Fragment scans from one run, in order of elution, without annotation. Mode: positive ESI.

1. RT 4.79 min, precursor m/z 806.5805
86.096 1
146.984 2
184.025 3
184.073 100
184.107 2
185.076 10
247.099 2
265.981 2
351.255 2
363.919 2
496.335 2
521.743 2
523.243 2
572.276 2
593.572 3
595.126 2
600.644 2
621.484 7
623.494 3
722.622 2
745.470 2
745.510 1
756.770 2
766.435 2
783.008 2
802.707 2
804.555 15
806.576 23

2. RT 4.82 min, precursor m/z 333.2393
147.121 5
167.919 3
167.982 4
198.991 3
200.203 6
215.069 3
245.115 5
246.888 6
274.102 5
289.795 4
313.214 3
331.199 3
333.240 100

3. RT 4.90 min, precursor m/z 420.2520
124.087 41
153.056 48
161.983 59
166.065 41
169.014 44
170.970 44
181.029 44
184.072 41
191.000 54
191.035 49
192.044 48
197.013 41
208.071 54
223.028 100
226.024 46
249.045 83
265.077 92
281.082 41
336.168 57
336.823 56
339.177 44
358.169 48
361.162 41
380.241 56
382.173 48
399.186 51
399.259 68
401.336 43

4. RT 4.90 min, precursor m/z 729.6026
81.068 6
113.021 4
138.065 5
184.073 100
185.077 12
299.265 5
300.136 6
342.014 4
363.064 8
375.171 6
382.277 6
390.277 6
429.207 4
438.282 6
454.176 4
469.322 5
478.320 4
555.610 5
568.928 9
585.534 9
593.689 5
649.465 4
666.751 4
667.480 8
690.987 8
695.759 4
717.290 4
726.555 13

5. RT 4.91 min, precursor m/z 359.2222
102.045 11
121.063 11
158.966 9
161.097 8
187.076 9
197.063 10
207.015 5
217.124 10
221.196 10
229.124 21
229.152 9
235.162 5
243.851 12
258.967 8
265.248 7
271.133 12
287.094 7
289.147 7
299.200 6
300.200 5
313.238 10
327.195 100
328.157 8
328.199 23
329.201 6
344.266 5
349.852 9
359.226 53

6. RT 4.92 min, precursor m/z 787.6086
184.073 100
185.079 10
186.077 5
783.576 16
784.574 13
785.584 3
787.608 9

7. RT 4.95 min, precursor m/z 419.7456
140.985 28
153.023 25
184.070 100
184.984 30
185.074 24
194.028 23
195.042 53
211.023 59
213.047 24
214.021 22
221.010 22
224.000 32
225.044 22
245.092 37
249.044 36
251.051 35
253.036 26
273.010 34
287.240 26
294.884 27
297.040 29
338.174 60
339.168 45
358.166 24
361.171 79
363.156 82
372.220 27
389.262 36

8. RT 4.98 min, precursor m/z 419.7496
104.105 62
141.984 41
152.993 53
162.913 40
165.021 53
173.027 51
184.997 46
195.073 51
197.128 41
201.130 57
205.018 51
206.015 49
219.001 65
225.022 78
230.966 71
237.046 100
241.178 41
249.038 49
253.069 43
313.141 43
340.160 47
361.161 44
362.179 41
363.153 43
377.945 44
389.752 41
392.214 41
417.308 76

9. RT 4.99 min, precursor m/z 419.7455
111.115 81
112.991 58
135.898 64
137.133 55
160.014 77
164.975 57
169.010 72
174.980 70
179.029 62
184.074 83
200.979 75
203.026 79
208.024 68
209.112 57
211.028 77
213.005 53
225.017 60
236.056 74
237.019 53
245.052 53
334.810 81
340.231 91
355.141 66
358.170 55
359.164 100
363.168 72
369.742 79
389.756 72

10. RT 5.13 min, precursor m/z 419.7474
95.085 21
111.114 21
124.998 18
141.020 21
148.993 21
149.022 26
168.003 22
175.111 20
184.072 100
185.010 20
190.021 19
214.021 22
218.052 19
225.045 20
227.872 19
235.103 28
238.830 20
249.048 31
263.215 25
305.111 21
317.151 19
338.976 19
341.107 21
358.170 31
361.169 30
363.162 35
386.309 20
390.775 28

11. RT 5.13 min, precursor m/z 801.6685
94.072 2
118.088 2
146.980 5
150.067 2
184.074 100
185.073 2
236.935 2
284.000 2
313.275 2
438.062 2
475.166 2
477.330 1
478.325 3
496.324 2
502.531 2
524.836 1
599.494 6
621.481 23
622.484 3
623.489 5
745.415 3
745.473 9
746.481 4
747.478 1
781.395 2
792.101 2
798.545 1
801.676 11

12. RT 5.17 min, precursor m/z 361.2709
159.085 8
162.909 7
167.026 9
184.893 6
186.880 8
205.034 7
219.070 6
233.229 7
239.240 8
241.039 7
291.095 7
321.993 12
327.272 5
330.113 12
359.197 7
361.271 100

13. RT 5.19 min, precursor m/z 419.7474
87.100 35
123.118 35
163.014 70
166.996 41
169.015 45
184.072 100
185.080 37
196.064 35
197.152 36
205.050 53
205.197 37
211.027 93
221.084 35
225.039 61
254.081 37
257.052 45
266.077 42
268.795 37
288.241 37
308.112 41
335.163 39
354.265 43
361.167 62
363.159 41
368.298 38
375.329 56
385.302 35
417.302 38

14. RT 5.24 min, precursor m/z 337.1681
140.983 9
152.985 7
154.996 7
158.977 13
170.995 20
172.032 7
177.020 10
181.048 12
185.012 21
189.004 16
195.028 8
198.013 7
199.027 24
200.995 8
202.025 8
203.021 7
209.011 10
217.036 9
225.039 18
225.095 7
227.039 14
233.090 9
241.056 8
251.059 8
253.075 15
335.146 17
335.181 10
337.167 100

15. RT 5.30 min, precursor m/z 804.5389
86.096 1
124.997 1
146.982 3
184.073 100
185.077 6
313.266 1
599.511 1
600.501 1
621.483 9
622.494 4
623.503 1
745.483 6
746.477 4
747.484 2
801.683 7
802.693 3

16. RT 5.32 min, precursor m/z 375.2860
91.053 8
191.007 4
201.108 5
216.876 3
221.155 5
313.296 6
370.845 8
375.286 100

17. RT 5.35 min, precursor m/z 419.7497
104.104 46
157.016 42
178.014 46
181.027 99
184.075 71
184.993 53
186.994 66
207.073 54
213.014 51
225.023 77
229.036 100
233.049 48
235.007 44
243.033 52
244.015 46
264.071 58
265.055 48
277.075 43
306.115 67
337.176 56
358.176 57
359.179 47
363.161 72
385.310 80
387.753 43
389.252 49
417.308 48
419.756 66

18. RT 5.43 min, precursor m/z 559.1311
162.910 6
175.869 6
179.068 5
197.020 5
223.061 5
224.059 5
227.017 5
267.109 8
281.048 5
281.178 9
283.193 5
288.077 5
300.058 5
301.211 90
302.211 13
336.223 9
337.259 9
339.255 11
392.982 5
431.243 9
505.339 5
517.296 8
520.437 5
555.358 6
556.186 6
557.355 13
557.419 11
559.134 100

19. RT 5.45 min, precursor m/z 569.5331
117.036 4
149.092 4
158.997 4
205.157 4
238.840 4
279.230 4
282.279 4
300.300 4
310.307 6
327.335 4
328.333 4
331.309 5
333.301 5
335.145 4
345.205 4
371.102 5
394.108 4
398.348 4
432.316 5
460.368 4
478.336 9
507.233 4
549.554 4
552.543 4
566.571 5
566.628 5
567.415 8
569.533 100

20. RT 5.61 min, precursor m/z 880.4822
149.135 9
167.976 11
184.072 100
216.040 12
268.011 9
279.968 9
284.008 11
286.131 7
305.978 40
320.997 8
357.194 11
433.324 7
452.707 8
476.315 9
478.329 8
496.231 7
504.342 11
522.158 9
560.258 10
562.260 20
569.279 17
590.226 9
623.515 9
769.472 11
836.313 9
840.485 9
878.708 20
880.477 68

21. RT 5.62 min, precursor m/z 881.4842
86.099 8
148.082 11
177.165 9
184.074 45
224.921 10
253.119 8
292.002 11
305.977 100
306.112 11
306.983 16
323.021 9
413.144 9
478.331 13
557.691 12
561.116 9
568.209 11
587.385 8
599.493 11
603.532 8
608.272 8
659.339 11
721.113 10
758.351 8
765.591 9
878.684 13
879.447 10
879.731 9
881.488 47

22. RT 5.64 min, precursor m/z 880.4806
184.074 100
230.913 9
268.001 12
283.020 12
287.243 12
292.099 9
303.989 12
305.982 65
349.054 11
417.128 12
498.136 9
513.850 12
526.340 16
528.341 10
538.302 10
553.604 14
563.248 11
625.508 14
626.238 11
629.271 10
780.547 11
781.229 11
794.434 14
864.498 10
876.480 14
877.182 15
878.511 14
880.482 96

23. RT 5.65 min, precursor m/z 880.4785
184.072 58
218.872 6
268.003 5
289.027 5
305.941 5
305.981 49
306.980 9
307.798 6
307.977 8
353.149 7
369.348 6
424.833 6
478.351 8
493.386 5
506.385 6
526.330 5
566.352 5
597.482 7
609.374 6
623.495 6
626.535 5
639.185 6
667.475 6
754.557 5
877.552 5
878.462 11
878.701 19
880.479 100

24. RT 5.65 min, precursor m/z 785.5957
125.000 1
184.073 100
185.076 5
781.556 2
782.571 30
783.573 17
785.587 2

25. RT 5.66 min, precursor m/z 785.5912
184.074 100
185.076 6
186.077 1
781.553 1
782.571 23
783.574 15
785.593 2

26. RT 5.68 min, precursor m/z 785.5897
125.000 1
184.073 100
185.076 5
722.482 1
781.558 3
782.567 35
783.574 19
785.589 3

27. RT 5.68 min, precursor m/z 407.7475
113.133 39
166.061 34
167.031 40
170.007 40
181.029 34
184.077 46
189.005 75
191.004 39
243.043 39
249.040 30
249.126 36
260.003 41
264.246 41
281.019 34
284.015 46
297.110 31
319.303 41
337.130 37
337.168 100
352.180 39
356.799 36
364.261 37
388.351 31
390.036 32
396.265 34
397.762 57
405.300 39
405.340 38

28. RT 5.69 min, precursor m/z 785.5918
124.999 1
184.073 100
185.077 7
186.077 1
598.484 1
781.555 3
782.568 27
783.572 15
785.588 5

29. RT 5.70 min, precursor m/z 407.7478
117.959 23
124.995 38
143.000 21
163.013 26
167.017 21
184.076 78
184.985 21
189.006 48
197.044 23
205.027 21
225.046 30
235.104 21
239.225 25
244.082 37
254.077 21
255.065 21
255.132 21
264.269 70
267.158 21
316.203 23
334.164 21
337.170 100
338.174 61
339.172 64
360.327 21
405.177 23
405.259 45
405.315 29

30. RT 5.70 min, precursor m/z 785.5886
125.000 1
146.982 1
184.073 100
185.077 7
502.330 1
598.486 1
722.484 1
781.554 4
782.570 32
783.573 20
785.589 7

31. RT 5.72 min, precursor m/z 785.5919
184.073 100
185.076 6
598.488 1
722.483 1
781.556 4
782.570 28
783.573 17
785.587 7

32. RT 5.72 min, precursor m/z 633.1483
131.885 3
209.028 3
209.106 5
225.069 4
237.105 4
269.001 4
295.154 3
298.082 3
299.059 5
301.064 6
343.970 3
355.072 11
357.068 9
371.097 17
373.092 4
374.064 4
446.128 6
516.393 4
526.294 4
563.322 5
611.360 6
617.261 4
619.602 4
621.698 4
629.608 4
631.484 4
631.548 4
633.150 100

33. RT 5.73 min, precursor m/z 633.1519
82.953 2
117.069 2
223.061 2
225.060 6
226.054 4
285.023 2
286.003 2
300.057 2
343.016 6
355.801 2
357.072 8
359.026 3
369.206 2
371.100 4
372.078 3
372.117 2
373.097 9
374.104 2
375.084 2
429.100 3
445.125 2
484.213 2
599.259 2
613.485 2
617.467 2
631.417 3
631.457 2
633.150 100

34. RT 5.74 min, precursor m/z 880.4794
107.879 5
183.111 4
184.073 40
283.032 5
288.999 4
303.986 7
304.040 6
305.979 99
306.983 5
309.187 4
325.274 4
353.151 4
419.278 4
451.961 5
524.266 4
604.229 4
625.218 5
709.627 5
780.543 5
803.392 5
809.572 4
853.505 5
876.483 4
876.538 4
878.486 10
878.659 4
878.716 10
880.478 100

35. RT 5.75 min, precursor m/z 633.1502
88.110 9
207.033 7
225.060 15
251.125 6
251.962 7
286.016 5
287.000 6
316.081 5
323.095 8
331.107 16
332.109 15
357.070 9
372.094 7
373.105 18
400.370 6
431.883 9
432.109 5
445.140 7
478.193 7
484.978 6
500.364 7
574.461 6
593.418 6
630.239 8
630.883 7
631.132 10
631.465 6
633.147 100

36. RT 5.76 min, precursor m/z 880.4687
184.074 32
243.040 5
262.053 7
283.998 5
292.173 4
299.141 7
305.980 100
306.978 12
333.240 4
352.870 5
449.033 4
472.878 4
495.152 5
503.328 4
506.373 5
546.240 4
575.505 10
595.474 7
624.253 4
625.546 5
695.514 6
752.575 5
796.556 4
808.591 5
863.626 4
874.421 4
878.705 5
880.477 94

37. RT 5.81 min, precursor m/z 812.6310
124.998 2
146.982 1
184.073 100
185.076 6
186.078 1
626.519 1
808.583 21
809.588 22
810.591 8
812.632 4

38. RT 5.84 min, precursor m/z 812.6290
124.999 2
184.074 100
185.076 8
186.078 2
625.521 2
808.585 23
809.591 23
810.590 10

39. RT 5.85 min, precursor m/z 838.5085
142.033 5
146.982 7
184.073 100
185.072 6
478.341 5
525.264 5
577.507 7
597.497 11
652.601 5
654.607 5
709.383 6
721.474 12
723.480 4
776.614 7
778.598 5
778.625 8
780.553 46
781.554 28
782.549 7
787.044 6
821.488 4
834.594 22
835.600 21
835.679 5
836.347 5
836.605 12
836.994 6
838.512 37

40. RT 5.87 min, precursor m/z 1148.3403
183.908 7
184.072 96
305.977 8
386.918 7
465.239 9
478.325 18
496.352 8
514.877 7
549.488 12
561.228 11
575.465 7
597.518 7
647.519 8
695.450 7
721.476 28
722.478 9
755.553 16
758.169 7
758.477 8
758.567 80
759.574 57
759.637 9
760.579 10
780.551 100
781.540 27
782.557 20
792.554 7
808.519 8

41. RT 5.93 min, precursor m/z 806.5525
86.097 1
124.999 2
146.982 3
184.074 100
185.075 3
601.514 2
621.486 2
622.492 1
623.503 6
624.504 2
625.514 1
745.476 2
746.474 1
747.493 4
748.500 3
749.518 2
780.559 1
802.696 1
804.548 7

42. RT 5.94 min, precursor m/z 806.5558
125.001 1
146.982 4
184.073 100
185.078 6
465.244 1
601.519 2
621.498 2
623.498 4
624.523 1
625.503 1
626.523 1
745.476 2
746.474 2
747.493 6
748.499 2
749.498 3
780.545 1
802.684 2
804.553 9
806.567 24

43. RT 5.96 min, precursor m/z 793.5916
124.999 2
146.981 3
183.899 2
184.073 100
185.078 4
237.105 2
387.273 2
478.318 3
497.233 2
502.332 2
560.233 2
584.529 2
653.555 2
654.566 2
722.488 2
730.491 2
747.488 3
760.568 2
780.551 8
781.554 4
789.563 5
789.620 4
790.570 3
790.642 2
790.865 2
791.544 4
791.603 2
793.595 13

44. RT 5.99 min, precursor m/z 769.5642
184.073 100
185.076 6
186.080 1
627.536 3
628.535 2
629.553 6
630.556 2
721.478 1
754.531 1
758.569 10
759.573 5
760.578 2
766.574 89
767.481 1
767.578 40

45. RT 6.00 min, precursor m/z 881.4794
184.029 5
184.073 31
185.069 6
203.096 5
239.241 5
246.908 5
257.964 6
268.017 6
303.988 13
305.979 100
306.043 6
306.983 26
307.979 7
357.238 6
459.239 5
478.337 6
498.230 5
530.236 5
611.472 7
643.529 6
808.585 6
809.569 8
878.479 13
878.689 32
879.611 7
879.674 5
879.730 7
881.485 91

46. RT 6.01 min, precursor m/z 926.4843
184.075 100
223.074 7
298.004 7
305.982 17
325.024 10
381.282 8
431.260 8
559.252 8
584.240 6
613.099 6
664.224 6
696.479 6
699.304 7
722.474 10
724.524 7
758.571 71
759.579 34
780.537 16
780.573 24
781.553 20
788.435 6
788.530 8
811.526 6
880.480 26
881.478 29
882.484 10
922.484 9
923.497 11

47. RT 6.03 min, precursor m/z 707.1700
167.057 3
184.073 77
185.078 6
186.074 4
225.053 7
283.057 4
297.092 4
299.087 4
302.058 5
342.210 3
343.018 5
355.070 6
357.065 7
360.033 3
371.102 4
372.112 8
373.101 7
432.086 4
445.120 4
514.230 4
647.567 4
703.470 3
703.566 6
704.482 4
704.577 13
705.376 4
705.597 6
707.169 100

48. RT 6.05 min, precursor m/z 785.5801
125.000 1
146.982 1
184.073 100
185.077 6
502.333 1
598.490 1
722.481 3
780.552 1
781.555 12
782.567 21
783.574 9
785.589 30

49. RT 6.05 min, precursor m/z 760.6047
184.073 100
185.077 6
758.570 45

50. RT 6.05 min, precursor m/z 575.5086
239.125 5
245.083 6
342.760 5
385.222 4
451.010 8
473.351 8
478.333 21
496.139 4
505.982 7
513.047 6
532.964 6
537.239 9
555.351 4
572.022 4
572.312 9
572.418 4
573.155 5
573.263 5
573.501 72
575.512 100

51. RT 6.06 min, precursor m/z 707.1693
184.073 66
223.058 5
225.063 5
226.057 3
297.088 3
299.062 3
299.108 3
355.074 3
357.055 3
358.068 3
359.030 6
371.100 7
372.101 4
373.103 8
375.106 3
376.100 3
431.090 4
445.115 4
447.109 3
521.122 3
636.487 4
663.457 3
664.453 3
703.573 14
704.287 3
704.576 9
705.588 12
707.166 100

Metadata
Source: Homo sapiens
Acquired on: maXis
Study: DrugMetabolism
Keywords: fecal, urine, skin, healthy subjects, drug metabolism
